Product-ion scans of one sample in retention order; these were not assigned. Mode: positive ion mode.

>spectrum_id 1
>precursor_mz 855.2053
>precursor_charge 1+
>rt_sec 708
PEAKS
[407.846, 15] [521.168, 19]
[618.371, 14] [719.485, 16]
[853.302, 31] [853.440, 64]
[853.589, 100]
//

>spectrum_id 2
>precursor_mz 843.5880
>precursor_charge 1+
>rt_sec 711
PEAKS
[93.070, 5] [181.159, 10]
[186.222, 5] [188.055, 7]
[193.158, 11] [206.066, 100]
[207.069, 6] [220.081, 9]
[255.210, 6] [273.220, 11]
[277.252, 5] [288.232, 5]
[290.247, 25] [294.278, 24]
[308.258, 5] [404.353, 4]
[496.290, 12] [566.491, 7]
[584.503, 21]
//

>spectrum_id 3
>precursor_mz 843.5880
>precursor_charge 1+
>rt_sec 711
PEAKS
[584.501, 4] [789.558, 5]
[807.571, 48] [808.576, 5]
[823.574, 10] [824.573, 9]
[825.581, 100] [826.587, 14]
//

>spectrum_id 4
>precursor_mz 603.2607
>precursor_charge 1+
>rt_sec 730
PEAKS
[367.172, 28] [368.169, 5]
[405.135, 8] [479.260, 8]
[523.247, 6] [541.261, 100]
[542.264, 27] [543.243, 20]
[585.253, 28] [586.250, 10]
//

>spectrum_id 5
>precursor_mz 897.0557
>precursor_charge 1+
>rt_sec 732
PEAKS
[266.188, 5] [285.296, 5]
[332.199, 5] [371.891, 6]
[530.055, 5] [571.270, 7]
[615.620, 5] [623.346, 5]
[645.562, 5] [736.126, 10]
[737.133, 11] [738.099, 5]
[816.087, 48] [817.088, 100]
[832.124, 6]
//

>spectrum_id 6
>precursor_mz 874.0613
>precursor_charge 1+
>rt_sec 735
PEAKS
[56.939, 6] [76.941, 6]
[161.995, 6] [165.881, 6]
[252.320, 6] [280.827, 5]
[292.750, 5] [356.096, 9]
[396.127, 7] [398.102, 32]
[416.112, 100] [440.113, 11]
[491.595, 6] [511.993, 6]
[553.874, 5] [598.175, 6]
[616.178, 39] [634.191, 32]
[723.360, 6] [727.469, 6]
[748.980, 6] [790.675, 6]
//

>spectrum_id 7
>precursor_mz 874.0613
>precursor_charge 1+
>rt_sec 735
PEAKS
[634.190, 21] [696.138, 19]
[714.147, 100] [776.092, 11]
[793.815, 5] [794.103, 53]
[841.069, 5]
//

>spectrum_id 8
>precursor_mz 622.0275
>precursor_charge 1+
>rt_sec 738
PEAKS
[393.969, 7] [455.989, 8]
[475.990, 8] [477.989, 18]
[478.984, 7] [540.005, 100]
[541.007, 10] [558.012, 14]
//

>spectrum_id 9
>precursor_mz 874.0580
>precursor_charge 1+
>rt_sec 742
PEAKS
[264.180, 5] [291.286, 6]
[371.319, 5] [493.788, 6]
[634.190, 24] [696.130, 11]
[714.146, 100] [766.847, 6]
[776.091, 10] [794.101, 51]
[839.752, 6]
//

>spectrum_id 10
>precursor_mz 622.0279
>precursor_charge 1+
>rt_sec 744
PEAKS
[169.118, 4] [366.316, 4]
[393.969, 6] [475.993, 6]
[477.987, 23] [540.005, 100]
[541.005, 12] [558.016, 12]
//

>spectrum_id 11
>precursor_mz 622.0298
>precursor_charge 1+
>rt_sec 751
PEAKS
[329.839, 4] [334.781, 4]
[359.230, 4] [393.972, 4]
[455.989, 12] [475.995, 10]
[477.989, 23] [516.090, 4]
[540.005, 100] [541.007, 16]
[558.016, 14] [602.584, 4]
//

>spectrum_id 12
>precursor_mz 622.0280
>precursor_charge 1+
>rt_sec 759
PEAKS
[294.861, 4] [393.971, 6]
[455.985, 8] [475.989, 5]
[477.990, 18] [540.006, 100]
[541.003, 14] [558.016, 13]
//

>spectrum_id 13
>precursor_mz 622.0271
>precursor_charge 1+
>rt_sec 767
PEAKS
[393.971, 8] [420.907, 4]
[455.986, 10] [462.460, 4]
[473.988, 4] [475.993, 9]
[477.991, 23] [540.005, 100]
[541.011, 15] [558.018, 13]
[622.029, 4]
//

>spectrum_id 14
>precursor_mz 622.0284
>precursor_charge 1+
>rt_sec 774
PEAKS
[207.855, 4] [455.985, 7]
[477.990, 26] [539.944, 5]
[540.004, 100] [541.005, 11]
[558.013, 15] [616.614, 4]
//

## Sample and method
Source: Ostreopsis
MS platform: LTQ Orbitrap Elite
Sample: material: culture supernatant; method: HCD 25 fragmentation; extract: PPL solid phase extraction at pH 8
Dataset: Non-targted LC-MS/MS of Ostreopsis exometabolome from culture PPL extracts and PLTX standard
